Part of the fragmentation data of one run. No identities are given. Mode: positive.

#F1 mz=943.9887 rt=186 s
299.977 (17), 361.090 (17), 369.039 (17), 393.191 (16), 453.128 (17), 480.511 (21), 489.095 (18), 499.046 (21), 513.966 (21), 521.175 (23), 548.142 (19), 577.225 (17), 608.138 (18), 726.007 (18), 728.258 (16), 759.596 (19), 778.616 (22), 795.291 (20), 811.207 (21), 817.169 (19), 929.054 (18), 943.988 (100)

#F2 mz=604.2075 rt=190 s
169.047 (81), 292.022 (79), 293.144 (72), 305.133 (54), 315.131 (75), 334.109 (71), 343.104 (100), 345.143 (60), 424.682 (79), 440.146 (58), 441.154 (65), 442.184 (43), 465.106 (57), 506.055 (47), 510.070 (56), 512.705 (62), 537.862 (64), 558.015 (47), 563.202 (85), 583.254 (54), 601.265 (54), 602.255 (57)

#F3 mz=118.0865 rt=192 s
101.058 (11), 118.086 (100)

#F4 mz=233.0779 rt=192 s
104.070 (69), 111.046 (86), 154.982 (53), 173.082 (100), 175.084 (27), 192.972 (7), 198.801 (21), 210.874 (59), 215.119 (41), 217.104 (96)

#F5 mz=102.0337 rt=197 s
88.022 (100), 99.531 (84)

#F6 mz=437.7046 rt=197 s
108.041 (20), 129.053 (18), 139.050 (17), 182.054 (21), 184.074 (72), 187.107 (18), 211.071 (19), 235.043 (20), 255.077 (24), 259.013 (24), 265.082 (18), 279.136 (23), 279.226 (20), 326.903 (17), 335.877 (18), 336.121 (30), 341.096 (19), 349.957 (29), 361.146 (18), 367.193 (17), 400.689 (21), 437.708 (100)

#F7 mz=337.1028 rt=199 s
139.112 (16), 157.067 (24), 166.047 (15), 166.080 (18), 173.101 (16), 191.115 (15), 197.080 (21), 216.053 (14), 235.122 (17), 239.055 (17), 254.937 (19), 278.900 (19), 292.909 (18), 301.194 (17), 313.056 (16), 319.288 (19), 320.176 (19), 320.287 (33), 335.116 (16), 335.167 (16), 335.192 (20), 337.105 (100)

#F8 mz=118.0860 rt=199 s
116.967 (28), 118.086 (100), 118.298 (4)

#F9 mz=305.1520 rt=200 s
80.943 (52), 121.039 (46), 139.060 (70), 146.980 (70), 148.069 (51), 162.019 (100), 162.082 (41), 172.106 (69), 187.056 (54), 193.124 (44), 207.128 (58), 209.773 (45), 215.113 (57), 223.111 (71), 236.129 (64), 239.197 (82), 241.085 (72), 241.162 (50), 245.132 (48), 263.134 (62), 274.143 (51), 280.140 (42)

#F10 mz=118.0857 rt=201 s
117.984 (29), 118.086 (100)

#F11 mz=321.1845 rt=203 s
77.084 (8), 99.028 (18), 116.022 (20), 125.138 (12), 141.090 (18), 143.142 (28), 144.012 (51), 149.055 (19), 158.969 (12), 162.022 (100), 168.072 (19), 173.067 (24), 201.130 (27), 217.076 (23), 274.891 (18), 278.973 (20), 294.166 (17), 303.219 (17), 304.153 (51), 305.161 (11), 307.161 (18), 321.182 (25)

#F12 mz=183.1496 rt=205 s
85.068 (53), 97.063 (48), 100.073 (39), 113.962 (43), 131.976 (45), 141.956 (46), 152.063 (43), 156.137 (100), 157.142 (49), 159.970 (70), 160.971 (43), 161.943 (28), 167.083 (47), 167.104 (25), 173.098 (56), 183.151 (88)

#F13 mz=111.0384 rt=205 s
79.018 (45), 87.002 (67), 97.029 (100), 99.878 (29)

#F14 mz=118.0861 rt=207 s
101.026 (15), 118.085 (100)

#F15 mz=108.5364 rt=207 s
87.007 (69), 88.022 (60), 97.514 (44), 98.512 (100)

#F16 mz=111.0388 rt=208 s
88.024 (82), 90.950 (34), 91.024 (25), 96.020 (10), 97.028 (29), 99.013 (100), 100.031 (48), 105.015 (57), 106.036 (42)

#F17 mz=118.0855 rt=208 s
116.965 (15), 117.148 (14), 118.004 (20), 118.087 (100)

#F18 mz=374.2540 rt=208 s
97.061 (16), 135.115 (25), 144.097 (19), 145.051 (11), 171.152 (17), 175.942 (15), 184.133 (21), 185.130 (15), 213.152 (24), 262.110 (19), 264.969 (13), 297.181 (10), 310.199 (13), 315.943 (18), 331.223 (18), 333.019 (10), 348.085 (19), 359.169 (13), 374.253 (100)

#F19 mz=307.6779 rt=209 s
86.992 (70), 87.044 (74), 99.077 (84), 105.068 (81), 117.089 (92), 162.026 (81), 170.121 (74), 195.079 (67), 197.111 (67), 206.072 (70), 232.978 (66), 236.086 (81), 250.755 (88), 251.145 (96), 254.120 (67), 256.161 (70), 259.096 (84), 266.914 (69), 267.122 (75), 293.185 (71), 299.674 (79), 307.674 (100)

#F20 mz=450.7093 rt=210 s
176.042 (30), 181.039 (29), 184.072 (60), 226.168 (25), 233.081 (21), 233.123 (31), 258.115 (23), 261.116 (18), 277.223 (30), 300.914 (30), 306.917 (17), 331.201 (25), 337.160 (19), 366.165 (26), 390.189 (28), 398.038 (34), 405.049 (18), 405.153 (28), 416.236 (24), 419.707 (27), 441.712 (26), 450.716 (100)

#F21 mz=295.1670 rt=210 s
85.032 (19), 99.079 (22), 102.058 (16), 116.015 (22), 129.071 (25), 144.008 (22), 145.013 (21), 145.058 (16), 153.131 (18), 155.095 (26), 162.024 (25), 173.025 (24), 177.126 (16), 178.079 (22), 207.159 (100), 235.165 (25), 244.161 (40), 245.164 (25), 251.205 (17), 255.153 (22), 287.171 (22), 287.686 (28)

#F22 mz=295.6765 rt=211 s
85.010 (30), 99.080 (48), 111.039 (28), 116.015 (50), 144.014 (40), 161.066 (29), 162.023 (50), 163.109 (29), 169.107 (31), 207.160 (100), 207.181 (33), 208.034 (28), 208.164 (35), 222.938 (27), 227.092 (31), 233.193 (38), 234.141 (28), 244.161 (59), 245.164 (31), 246.171 (28), 255.155 (46), 287.165 (66)

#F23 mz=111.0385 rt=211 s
87.003 (37), 88.020 (30), 97.028 (35), 99.013 (100), 106.075 (11)

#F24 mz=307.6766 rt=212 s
76.028 (33), 116.019 (30), 121.112 (32), 130.083 (37), 147.999 (33), 150.132 (29), 155.110 (38), 162.113 (29), 170.960 (29), 178.032 (33), 179.057 (38), 194.965 (33), 210.150 (35), 215.927 (32), 219.159 (67), 220.069 (32), 221.132 (45), 238.080 (43), 246.158 (35), 248.156 (37), 251.124 (100), 275.194 (36)

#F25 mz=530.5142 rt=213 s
85.027 (45), 110.074 (57), 133.091 (86), 140.067 (49), 165.129 (91), 199.120 (79), 273.897 (57), 287.057 (53), 288.122 (56), 309.147 (75), 340.219 (58), 398.110 (47), 412.958 (57), 434.957 (56), 458.142 (83), 464.857 (51), 480.790 (52), 507.506 (100), 514.737 (66), 519.017 (61), 524.830 (84), 525.331 (52)

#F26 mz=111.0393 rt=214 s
79.018 (75), 88.023 (74), 91.028 (74), 95.033 (96), 97.026 (76), 97.939 (28), 99.013 (74), 99.966 (41), 108.021 (100), 111.040 (86)

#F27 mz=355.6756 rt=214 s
95.088 (39), 104.108 (43), 127.080 (27), 164.014 (31), 184.073 (100), 193.125 (68), 198.137 (31), 211.129 (27), 238.131 (27), 250.888 (28), 272.093 (34), 294.153 (31), 298.022 (27), 299.133 (39), 300.132 (52), 304.196 (27), 311.111 (28), 315.008 (34), 332.132 (29), 334.153 (27), 347.670 (32), 355.676 (29)

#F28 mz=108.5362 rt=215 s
90.960 (17), 91.026 (56), 95.997 (51), 96.012 (100), 98.012 (74)

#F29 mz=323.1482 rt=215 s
136.149 (7), 220.940 (22), 253.207 (17), 261.123 (20), 278.104 (20), 278.953 (27), 279.100 (14), 280.796 (11), 280.991 (15), 307.185 (21), 316.661 (18), 318.876 (23), 323.145 (100)

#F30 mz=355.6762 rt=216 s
90.063 (100), 95.086 (97), 99.976 (33), 104.104 (83), 178.095 (82), 179.145 (68), 181.026 (83), 184.077 (90), 237.132 (62), 237.255 (13), 247.114 (85), 250.104 (75), 284.174 (68), 298.145 (63), 298.914 (13), 310.157 (85), 328.151 (47), 331.324 (65), 338.231 (38), 348.174 (18)

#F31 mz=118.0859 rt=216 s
99.952 (25), 118.085 (100)

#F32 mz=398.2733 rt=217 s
101.064 (42), 103.077 (28), 129.091 (32), 133.086 (32), 164.985 (27), 173.122 (31), 183.996 (32), 184.071 (30), 237.147 (23), 250.950 (12), 281.222 (25), 305.147 (25), 318.156 (40), 329.210 (28), 335.018 (22), 339.351 (30), 360.244 (18), 362.167 (22), 372.231 (10), 381.245 (12), 396.193 (20), 398.274 (100)

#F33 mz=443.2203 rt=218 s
124.022 (10), 130.050 (10), 141.047 (9), 184.071 (10), 189.037 (8), 208.083 (9), 226.096 (10), 236.068 (13), 258.169 (8), 267.161 (9), 270.290 (10), 275.099 (8), 298.928 (9), 329.117 (100), 330.121 (9), 378.204 (11), 391.046 (9), 399.071 (9), 415.174 (11), 427.292 (10), 428.768 (9), 443.221 (64)

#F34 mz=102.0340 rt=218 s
79.017 (100), 95.016 (35), 97.028 (83)

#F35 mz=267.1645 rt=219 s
85.100 (77), 95.084 (77), 109.102 (65), 115.075 (72), 119.086 (100), 162.110 (62), 181.044 (70), 207.069 (51), 207.170 (97), 209.100 (96), 209.261 (62), 223.123 (54), 233.154 (32), 251.184 (54), 264.781 (45)

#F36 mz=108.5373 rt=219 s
87.187 (6), 87.793 (5), 90.944 (34), 91.956 (26), 98.512 (100), 98.550 (7), 102.506 (14)

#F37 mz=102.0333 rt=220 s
79.019 (100), 88.021 (92), 97.029 (85)

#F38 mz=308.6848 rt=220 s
85.025 (60), 116.015 (77), 128.043 (83), 137.097 (68), 151.079 (72), 161.077 (57), 162.022 (58), 178.959 (53), 179.049 (48), 187.167 (81), 195.101 (63), 205.160 (62), 220.172 (73), 246.046 (49), 247.164 (68), 256.142 (50), 272.175 (47), 291.194 (53), 300.694 (58), 306.666 (73), 307.029 (71), 307.163 (100)

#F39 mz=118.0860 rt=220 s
109.046 (27), 118.086 (100)

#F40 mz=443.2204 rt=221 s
103.089 (29), 109.071 (30), 133.085 (32), 147.101 (32), 177.107 (35), 182.116 (25), 183.043 (27), 189.027 (47), 202.113 (26), 208.096 (24), 210.096 (30), 221.155 (29), 226.089 (28), 270.074 (30), 329.120 (100), 330.115 (57), 331.132 (55), 342.210 (26), 371.131 (30), 398.678 (29), 441.215 (28), 443.221 (47)

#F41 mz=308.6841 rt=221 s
95.089 (81), 99.077 (49), 107.070 (64), 119.090 (56), 125.096 (52), 134.060 (62), 144.012 (58), 144.108 (57), 149.930 (44), 150.101 (52), 162.023 (100), 162.115 (53), 176.122 (61), 177.033 (46), 179.050 (50), 180.136 (42), 220.164 (68), 245.052 (50), 277.210 (49), 300.159 (50), 307.166 (49), 308.682 (51)

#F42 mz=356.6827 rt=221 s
103.074 (42), 104.105 (59), 137.134 (41), 147.081 (48), 175.015 (54), 182.059 (55), 184.071 (61), 202.074 (71), 202.113 (51), 235.107 (62), 239.141 (100), 249.080 (44), 258.109 (41), 261.171 (53), 298.190 (42), 300.133 (45), 312.177 (42), 314.207 (45), 315.876 (55), 328.158 (46), 348.230 (63), 356.683 (88)

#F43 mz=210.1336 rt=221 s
99.042 (33), 133.091 (36), 135.126 (51), 137.095 (100), 139.109 (48), 149.060 (33), 151.096 (40), 151.950 (8), 175.094 (33), 176.098 (30), 193.104 (43), 195.126 (51), 210.136 (35)

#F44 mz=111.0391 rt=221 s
87.003 (45), 88.020 (50), 96.009 (79), 97.028 (100), 99.016 (55), 100.033 (32)

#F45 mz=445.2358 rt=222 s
109.058 (31), 132.113 (30), 150.028 (34), 155.088 (28), 156.048 (34), 162.024 (31), 183.126 (29), 199.126 (36), 217.042 (33), 228.087 (43), 237.132 (30), 291.197 (39), 325.176 (28), 329.118 (41), 331.130 (100), 331.176 (43), 333.241 (45), 374.113 (35), 409.201 (44), 427.207 (27), 443.212 (79), 445.236 (85)

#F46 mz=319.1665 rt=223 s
85.102 (60), 97.026 (51), 130.051 (64), 133.102 (62), 134.161 (52), 139.048 (65), 149.135 (57), 151.064 (48), 162.020 (100), 162.047 (73), 173.140 (63), 194.050 (58), 201.024 (48), 208.106 (57), 217.127 (53), 236.141 (68), 259.154 (54), 273.154 (59), 273.305 (59), 281.186 (54), 299.193 (58), 317.295 (51)

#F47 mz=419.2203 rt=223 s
123.078 (57), 154.092 (29), 165.095 (30), 179.044 (28), 205.163 (45), 208.144 (32), 211.068 (29), 223.171 (97), 224.184 (32), 239.124 (38), 241.181 (68), 265.108 (30), 266.165 (53), 273.019 (39), 317.111 (36), 357.145 (33), 368.234 (54), 377.199 (29), 383.133 (36), 391.160 (43), 417.211 (32), 419.214 (100)

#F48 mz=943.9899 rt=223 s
161.051 (17), 297.085 (16), 343.082 (15), 353.025 (14), 357.126 (26), 371.051 (26), 381.245 (14), 485.233 (16), 517.098 (15), 544.731 (16), 570.824 (23), 582.107 (14), 587.038 (17), 609.227 (13), 663.045 (18), 686.051 (20), 703.209 (15), 751.204 (14), 792.993 (18), 842.341 (17), 864.239 (16), 943.998 (100)

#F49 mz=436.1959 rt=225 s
145.063 (44), 167.070 (65), 173.056 (56), 175.110 (77), 181.044 (50), 189.092 (69), 199.162 (47), 205.082 (44), 207.164 (65), 217.109 (46), 218.926 (54), 231.103 (49), 235.099 (81), 243.066 (50), 245.155 (41), 247.070 (52), 265.105 (100), 305.081 (48), 379.178 (53), 401.156 (80), 401.179 (49), 402.162 (52)

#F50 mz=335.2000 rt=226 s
83.084 (35), 85.025 (30), 118.013 (32), 144.016 (42), 151.111 (35), 162.021 (53), 163.023 (46), 164.017 (23), 185.198 (26), 194.003 (24), 202.111 (27), 281.173 (26), 301.097 (27), 313.933 (35), 315.163 (27), 318.177 (100), 318.205 (18), 320.177 (28), 329.203 (21), 333.251 (36), 333.303 (23), 335.198 (35)

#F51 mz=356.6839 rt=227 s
93.067 (12), 97.063 (13), 99.083 (19), 104.108 (15), 125.000 (12), 162.023 (28), 163.117 (12), 179.045 (18), 184.073 (100), 218.121 (14), 240.126 (14), 241.048 (12), 252.948 (12), 266.035 (12), 306.165 (20), 312.198 (11), 321.170 (13), 348.178 (15), 351.253 (21), 355.015 (12), 355.147 (15), 356.680 (26)

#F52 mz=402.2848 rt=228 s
85.032 (11), 93.069 (8), 99.083 (9), 110.070 (13), 111.079 (11), 119.086 (11), 145.053 (15), 163.146 (9), 168.079 (9), 173.041 (8), 207.141 (7), 218.177 (6), 225.030 (7), 251.127 (7), 272.120 (10), 341.096 (7), 341.232 (8), 341.262 (9), 367.209 (8), 392.714 (7), 400.273 (8), 402.285 (100)

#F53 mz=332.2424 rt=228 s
83.905 (14), 85.027 (21), 131.069 (19), 133.068 (14), 149.029 (24), 149.061 (59), 150.059 (20), 153.126 (22), 158.937 (27), 194.946 (18), 205.206 (14), 211.091 (21), 238.997 (18), 251.143 (17), 273.177 (15), 286.161 (14), 298.939 (16), 313.211 (18), 315.153 (15), 315.177 (14), 329.113 (14), 332.246 (100)

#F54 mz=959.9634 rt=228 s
135.001 (42), 245.059 (48), 257.081 (46), 274.977 (44), 335.094 (53), 398.273 (44), 520.935 (38), 618.126 (32), 620.605 (36), 632.152 (46), 719.215 (36), 725.215 (41), 735.136 (34), 765.674 (30), 775.851 (39), 790.008 (32), 801.200 (35), 809.634 (34), 856.420 (31), 865.613 (43), 907.494 (30), 959.966 (100)

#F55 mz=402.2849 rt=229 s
99.079 (29), 105.068 (29), 107.048 (25), 120.088 (21), 143.114 (20), 161.131 (26), 177.123 (22), 192.034 (35), 207.788 (24), 209.083 (33), 228.124 (32), 259.980 (24), 322.825 (28), 331.216 (24), 345.165 (24), 354.921 (30), 361.131 (20), 374.094 (28), 383.274 (23), 400.219 (22), 400.264 (71), 402.282 (100)

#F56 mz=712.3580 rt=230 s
104.105 (50), 146.999 (23), 164.101 (19), 177.110 (19), 184.075 (92), 186.233 (16), 233.215 (18), 258.102 (18), 303.091 (16), 327.863 (17), 351.249 (14), 352.875 (15), 370.936 (14), 403.204 (14), 404.142 (15), 445.132 (22), 456.070 (14), 546.114 (15), 688.198 (17), 694.351 (22), 695.349 (31), 712.358 (100)

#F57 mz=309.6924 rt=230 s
84.091 (9), 85.029 (11), 99.079 (51), 116.017 (10), 144.013 (10), 144.105 (9), 145.010 (10), 147.118 (10), 162.021 (64), 177.126 (15), 200.115 (9), 220.166 (10), 221.175 (85), 229.149 (12), 258.181 (34), 258.224 (11), 273.157 (10), 277.124 (10), 279.235 (21), 301.690 (18), 302.190 (17), 309.693 (100)

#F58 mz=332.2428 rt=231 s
85.032 (25), 103.052 (21), 116.047 (20), 139.049 (21), 139.078 (20), 143.023 (19), 145.057 (21), 149.059 (62), 162.022 (21), 163.058 (20), 167.068 (18), 179.113 (23), 220.143 (25), 232.942 (23), 233.136 (22), 234.099 (20), 243.145 (23), 263.131 (25), 271.152 (20), 305.176 (34), 322.671 (20), 332.243 (100)

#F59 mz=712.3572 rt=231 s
104.104 (27), 124.998 (28), 163.073 (32), 184.075 (61), 184.106 (34), 241.054 (25), 274.137 (33), 274.980 (27), 299.114 (23), 369.051 (24), 393.873 (22), 425.129 (22), 439.163 (28), 456.694 (20), 469.149 (25), 517.890 (21), 529.248 (22), 633.958 (29), 655.073 (19), 687.134 (25), 692.690 (21), 712.356 (100)

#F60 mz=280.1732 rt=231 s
85.027 (6), 94.076 (13), 117.094 (51), 137.095 (50), 142.090 (68), 163.114 (54), 173.096 (60), 182.135 (26), 190.130 (15), 220.166 (100), 220.827 (12), 221.197 (42), 225.021 (34), 228.064 (50), 228.163 (48), 228.223 (23), 235.119 (49), 263.163 (34), 269.088 (55), 272.175 (63), 280.175 (44)

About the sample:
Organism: Homo sapiens
Acquired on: maXis
Method: C18 positive ESI, maXis Q-TOF
Material: skin swab, Armpit
Clinical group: healthy
Time: week 0.5
Treatment: personal products before study
Title: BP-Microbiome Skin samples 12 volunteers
